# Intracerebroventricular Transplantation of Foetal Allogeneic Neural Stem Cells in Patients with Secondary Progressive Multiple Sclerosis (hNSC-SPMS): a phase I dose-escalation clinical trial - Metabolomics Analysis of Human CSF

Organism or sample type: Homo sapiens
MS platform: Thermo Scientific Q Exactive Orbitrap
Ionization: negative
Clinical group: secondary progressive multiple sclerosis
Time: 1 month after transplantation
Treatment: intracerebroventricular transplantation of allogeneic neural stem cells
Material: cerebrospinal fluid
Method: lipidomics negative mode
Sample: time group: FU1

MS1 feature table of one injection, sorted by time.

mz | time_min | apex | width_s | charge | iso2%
157.0348 | 3.30 | 1.5e4 | 25 | - | -
135.0553 | 3.30 | 1.3e4 | 21 | - | -
687.1701 | 3.31 | 4.4e4 | 5 | 1 | -
224.1404 | 3.31 | 2.1e4 | 39 | - | -
158.9776 | 3.31 | 2.0e4 | 19 | - | -
300.9904 | 3.31 | 1.5e4 | 21 | - | -
506.0518 | 3.31 | 1.3e4 | 3 | - | -
159.9781 | 3.31 | 1.2e4 | 13 | - | -
535.4071 | 3.31 | 1.2e4 | 5 | - | -
147.0554 | 3.31 | 1.2e4 | 7 | - | -
171.1132 | 3.32 | 3.2e4 | 72 | - | -
237.9927 | 3.32 | 1.2e4 | 24 | - | -
226.1446 | 3.33 | 3.0e4 | 46 | - | -
284.1620 | 3.33 | 1.8e4 | 27 | - | -
238.9899 | 3.33 | 1.6e4 | 21 | - | -
194.0930 | 3.33 | 1.5e4 | 19 | - | -
156.1021 | 3.33 | 1.4e4 | 64 | - | -
235.1452 | 3.33 | 1.3e4 | 18 | - | -
196.1087 | 3.33 | 1.2e4 | 26 | - | -
205.1594 | 3.33 | 1.2e4 | 65 | - | -
142.0863 | 3.33 | 1.0e4 | 56 | - | -
761.5834 | 3.33 | 3.7e4 | 3 | 1 | -
747.5676 | 3.33 | 2.2e4 | 5 | - | -
237.1244 | 3.33 | 1.5e4 | 24 | - | -
768.2067 | 3.33 | 1.5e4 | 6 | - | -
224.9739 | 3.33 | 1.4e4 | 25 | - | -
614.3589 | 3.33 | 1.2e4 | 8 | - | -
467.4108 | 3.33 | 1.1e4 | 4 | - | -
192.0773 | 3.33 | 1.0e4 | 6 | - | -
179.0706 | 3.33 | 1.0e4 | 4 | - | -
143.0815 | 3.33 | 9.5e3 | 4 | - | -
222.9768 | 3.34 | 6.9e4 | 27 | - | -
201.0615 | 3.34 | 4.3e4 | 31 | - | -
653.1441 | 3.34 | 3.0e4 | 5 | 1 | -
187.0456 | 3.34 | 2.8e4 | 26 | - | -
872.1660 | 3.34 | 2.4e4 | 6 | - | -
563.1303 | 3.34 | 2.4e4 | 6 | - | -
323.2209 | 3.34 | 1.5e4 | 32 | - | -
198.1244 | 3.34 | 1.4e4 | 43 | - | -
647.1303 | 3.34 | 1.1e4 | 6 | - | -
185.9106 | 3.34 | 1.1e4 | 7 | - | -
213.1242 | 3.35 | 1.5e4 | 63 | - | -
787.5989 | 3.35 | 1.4e4 | 2 | - | -
150.0551 | 3.35 | 1.4e4 | 33 | - | -
353.3430 | 3.35 | 4.3e4 | 7 | - | -
790.5627 | 3.35 | 1.6e4 | 5 | - | -
337.2366 | 3.35 | 1.6e4 | 37 | - | -
232.1554 | 3.35 | 1.0e4 | 6 | - | -
281.1512 | 3.35 | 8.8e3 | 6 | - | -
524.1125 | 3.36 | 2.4e4 | 20 | - | -
180.0772 | 3.36 | 9.8e3 | 9 | - | -
833.1910 | 3.37 | 5.1e4 | 5 | 1 | 66
896.1910 | 3.37 | 4.6e4 | 5 | 1 | 70
869.1668 | 3.37 | 4.3e4 | 5 | 1 | 107
826.5614 | 3.37 | 2.5e4 | 4 | 1 | -
816.1806 | 3.37 | 1.9e4 | 7 | 1 | -
174.9912 | 3.37 | 1.7e4 | 26 | - | -
132.0443 | 3.37 | 9.3e3 | 4 | - | -
816.5770 | 3.38 | 4.7e4 | 4 | 1 | -
840.5769 | 3.38 | 3.8e4 | 5 | 1 | -
802.5617 | 3.38 | 3.3e4 | 3 | 1 | -
159.0141 | 3.38 | 3.1e4 | 30 | - | -
815.1802 | 3.38 | 2.1e4 | 8 | - | -
329.0219 | 3.38 | 2.0e4 | 25 | - | -
208.9606 | 3.38 | 1.9e4 | 23 | - | -
173.9942 | 3.38 | 1.4e4 | 23 | - | -
873.1636 | 3.38 | 1.4e4 | 5 | - | -
649.5536 | 3.38 | 2.7e4 | 6 | 1 | -
534.3549 | 3.38 | 1.6e4 | 27 | - | -
214.1083 | 3.38 | 1.1e4 | 56 | - | -
189.1028 | 3.38 | 1.0e4 | 7 | - | -
212.1290 | 3.39 | 4.0e4 | 74 | - | -
144.9983 | 3.39 | 1.5e4 | 26 | - | -
605.4795 | 3.39 | 1.2e4 | 2 | - | -
194.9813 | 3.40 | 1.8e4 | 25 | - | -
237.0288 | 3.40 | 1.5e4 | 23 | - | -
209.0929 | 3.40 | 1.3e4 | 73 | - | -
240.9818 | 3.40 | 1.2e4 | 8 | - | -
828.5769 | 3.40 | 1.1e4 | 5 | - | -
243.0535 | 3.40 | 9.4e3 | 6 | - | -
172.9935 | 3.40 | 1.1e5 | 27 | - | -
842.5912 | 3.40 | 1.9e4 | 6 | 1 | -
597.0995 | 3.40 | 1.6e4 | 31 | - | -
244.1556 | 3.40 | 1.2e4 | 65 | - | -
142.0499 | 3.40 | 7.6e3 | 3 | - | -
175.9680 | 3.41 | 1.2e4 | 22 | - | -
803.1610 | 3.41 | 9.5e3 | 7 | - | -
367.3586 | 3.42 | 7.2e4 | 5 | 1 | -
179.0561 | 3.42 | 1.2e4 | 5 | - | -
475.3831 | 3.42 | 1.1e4 | 7 | - | -
187.1083 | 3.42 | 1.1e4 | 10 | - | -
233.1547 | 3.42 | 1.0e4 | 3 | - | -
240.1355 | 3.42 | 8.5e3 | 4 | - | -
533.3525 | 3.42 | 4.2e4 | 22 | - | -
202.0982 | 3.42 | 1.4e4 | 24 | - | -
180.9654 | 3.42 | 8.3e3 | 7 | - | -
157.0974 | 3.43 | 4.5e4 | 102 | - | -
200.1288 | 3.43 | 1.4e4 | 63 | - | -
501.0878 | 3.43 | 1.2e4 | 17 | - | -
168.0771 | 3.43 | 9.7e3 | 5 | - | -
225.1858 | 3.43 | 9.3e3 | 10 | - | -
226.1197 | 3.43 | 8.8e3 | 4 | - | -
204.0262 | 3.43 | 8.7e3 | 3 | - | -
818.5931 | 3.44 | 7.7e4 | 4 | 1 | 16
804.5778 | 3.44 | 5.0e4 | 4 | 1 | -
188.9712 | 3.44 | 3.2e4 | 29 | - | -
821.5683 | 3.44 | 1.9e4 | 4 | 1 | -
663.5696 | 3.44 | 1.7e4 | 3 | 1 | -
794.5497 | 3.44 | 1.6e4 | 3 | - | -
223.1201 | 3.44 | 1.2e4 | 5 | - | -
670.1220 | 3.44 | 1.1e4 | 3 | - | -
283.2285 | 3.44 | 9.4e3 | 8 | - | -
185.9107 | 3.44 | 9.0e3 | 5 | - | -
174.0666 | 3.44 | 8.9e3 | 3 | - | -
173.0713 | 3.44 | 8.9e3 | 3 | - | -
198.0767 | 3.44 | 1.6e4 | 66 | - | -
272.1507 | 3.44 | 1.6e4 | 47 | - | -
223.1086 | 3.44 | 1.4e4 | 44 | - | -
218.0063 | 3.44 | 1.3e4 | 28 | - | -
127.0001 | 3.44 | 9.0e3 | 11 | - | -
165.9391 | 3.44 | 8.4e3 | 4 | - | -
854.5919 | 3.45 | 1.2e4 | 2 | - | -
286.2029 | 3.45 | 9.1e3 | 8 | - | -
280.1670 | 3.45 | 8.7e3 | 6 | - | -
381.3741 | 3.46 | 2.8e4 | 8 | - | -
844.6080 | 3.46 | 1.7e4 | 4 | - | -
830.5927 | 3.46 | 1.0e4 | 2 | - | -
223.9771 | 3.46 | 9.1e3 | 10 | - | -
178.0868 | 3.46 | 9.1e3 | 3 | - | -
203.0592 | 3.47 | 9.7e3 | 6 | - | -
520.3940 | 3.47 | 4.9e4 | 21 | - | -
179.0707 | 3.47 | 1.1e4 | 49 | - | -
274.1666 | 3.47 | 1.0e4 | 7 | - | -
172.9572 | 3.47 | 9.8e3 | 12 | - | -
236.9922 | 3.48 | 7.1e4 | 32 | - | -
189.9837 | 3.48 | 2.9e4 | 30 | - | -
134.8936 | 3.48 | 1.4e4 | 36 | - | -
196.0975 | 3.48 | 1.3e4 | 62 | - | -
521.3903 | 3.48 | 9.9e3 | 13 | - | -
257.1761 | 3.48 | 8.6e3 | 8 | - | -
695.5478 | 3.48 | 8.2e3 | 3 | - | -
282.2523 | 3.49 | 1.0e4 | 19 | - | -
208.0976 | 3.49 | 9.6e3 | 3 | - | -
212.9476 | 3.49 | 9.4e3 | 4 | - | -
178.9776 | 3.50 | 1.2e4 | 33 | - | -
181.9522 | 3.50 | 1.0e4 | 16 | - | -
164.9620 | 3.50 | 9.8e3 | 13 | - | -
167.0440 | 3.50 | 8.2e3 | 2 | - | -
535.4088 | 3.51 | 1.6e4 | 13 | - | -
174.0013 | 3.51 | 1.2e4 | 21 | - | -
204.0262 | 3.51 | 8.9e3 | 10 | - | -
205.9616 | 3.51 | 8.1e3 | 3 | - | -
144.1020 | 3.51 | 7.5e3 | 5 | - | -
593.3735 | 3.51 | 3.0e4 | 20 | 1 | -
395.3899 | 3.51 | 2.2e4 | 6 | - | -
222.6784 | 3.51 | 1.2e4 | 2 | - | -
131.0702 | 3.51 | 9.7e3 | 10 | - | -
154.9464 | 3.51 | 9.2e3 | 9 | - | -
179.0561 | 3.51 | 8.0e3 | 4 | - | -
579.3580 | 3.52 | 2.1e4 | 12 | 1 | -
469.4057 | 3.52 | 1.4e4 | 3 | - | -
548.4252 | 3.52 | 1.0e4 | 8 | - | -
182.1180 | 3.52 | 9.0e3 | 17 | - | -
192.1025 | 3.52 | 8.9e3 | 10 | - | -
655.5530 | 3.52 | 8.6e3 | 5 | - | -
140.0819 | 3.52 | 7.4e3 | 3 | - | -
225.1858 | 3.53 | 1.1e4 | 12 | - | -
351.2522 | 3.53 | 1.1e4 | 18 | - | -
210.0664 | 3.53 | 9.1e3 | 9 | - | -
647.1300 | 3.53 | 9.1e3 | 10 | - | -
701.3336 | 3.53 | 8.4e3 | 3 | - | -
232.1554 | 3.53 | 8.0e3 | 8 | - | -
252.1356 | 3.53 | 7.5e3 | 4 | - | -
160.0971 | 3.54 | 1.0e4 | 22 | - | -
128.0342 | 3.54 | 9.0e3 | 9 | - | -
245.1510 | 3.54 | 8.5e3 | 8 | - | -
280.1670 | 3.54 | 7.6e3 | 4 | - | -
162.0665 | 3.54 | 9.1e3 | 3 | - | -
197.1542 | 3.54 | 8.3e3 | 4 | - | -
267.2333 | 3.55 | 8.0e3 | 4 | - | -
649.1078 | 3.55 | 9.8e3 | 12 | - | -
341.2084 | 3.55 | 9.5e3 | 7 | - | -
142.0499 | 3.55 | 8.4e3 | 8 | - | -
177.0663 | 3.55 | 7.9e3 | 7 | - | -
215.0046 | 3.56 | 9.0e3 | 9 | - | -
229.1444 | 3.57 | 1.2e4 | 12 | - | -
683.5839 | 3.57 | 1.1e4 | 2 | - | -
171.0657 | 3.57 | 1.1e4 | 29 | - | -
274.1666 | 3.57 | 1.1e4 | 4 | - | -
255.1718 | 3.57 | 1.0e4 | 13 | - | -
143.0816 | 3.57 | 1.0e4 | 44 | - | -
147.0554 | 3.57 | 9.8e3 | 17 | - | -
202.1445 | 3.57 | 8.5e3 | 12 | - | -
167.1182 | 3.57 | 7.9e3 | 6 | - | -
397.3327 | 3.57 | 8.7e3 | 8 | - | -
202.0290 | 3.58 | 2.0e4 | 12 | - | -
327.1930 | 3.58 | 1.0e4 | 13 | - | -
184.1086 | 3.59 | 9.4e3 | 8 | - | -
243.0535 | 3.59 | 8.7e3 | 6 | - | -
227.1288 | 3.59 | 8.2e3 | 4 | - | -
